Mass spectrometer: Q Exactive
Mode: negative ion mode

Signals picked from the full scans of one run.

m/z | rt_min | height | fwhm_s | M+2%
423.079 | 11.53 | 5.4e4 | 17 | -
172.958 | 11.53 | 4.8e4 | 8 | -
385.009 | 11.53 | 3.8e4 | 27 | -
112.988 | 11.56 | 3.8e5 | 8 | -
285.073 | 11.56 | 3.2e5 | 9 | -
184.986 | 11.56 | 1.8e5 | 14 | -
423.247 | 11.56 | 1.5e5 | 9 | -
142.051 | 11.56 | 1.2e5 | 97 | -
149.046 | 11.56 | 9.7e4 | 43 | -
146.046 | 11.56 | 9.5e4 | 43 | -
135.045 | 11.56 | 9.4e4 | 9 | -
161.046 | 11.56 | 8.5e4 | 17 | -
101.005 | 11.56 | 7.4e4 | 9 | -
275.089 | 11.56 | 7.0e4 | 9 | -
244.971 | 11.56 | 5.6e4 | 23 | -
230.987 | 11.56 | 5.4e4 | 5 | -
88.041 | 11.56 | 5.2e4 | 35 | -
389.018 | 11.56 | 4.5e4 | 9 | -
553.085 | 11.56 | 3.8e4 | 5 | -
334.011 | 11.58 | 4.4e5 | 14 | -
350.043 | 11.58 | 3.4e5 | 42 | -
188.982 | 11.58 | 1.8e5 | 32 | -
402.012 | 11.58 | 1.7e5 | 15 | -
533.088 | 11.58 | 1.1e5 | 12 | -
326.974 | 11.58 | 7.2e4 | 5 | -
263.022 | 11.58 | 6.3e4 | 16 | -
474.977 | 11.58 | 6.2e4 | 24 | -
171.067 | 11.58 | 5.8e4 | 171 | -
238.008 | 11.58 | 5.1e4 | 6 | -
380.017 | 11.58 | 4.7e4 | 9 | -
250.146 | 11.58 | 4.5e4 | 3 | -
675.014 | 11.58 | 3.7e4 | 24 | -
368.978 | 11.60 | 6.7e4 | 9 | -
365.035 | 11.61 | 1.8e5 | 27 | -
134.048 | 11.61 | 1.1e5 | 6 | -
120.002 | 11.61 | 7.6e4 | 18 | -
689.010 | 11.61 | 5.6e4 | 24 | -
121.041 | 11.61 | 4.8e4 | 43 | -
141.020 | 11.61 | 4.1e4 | 8 | -
424.003 | 11.63 | 4.1e4 | 8 | -
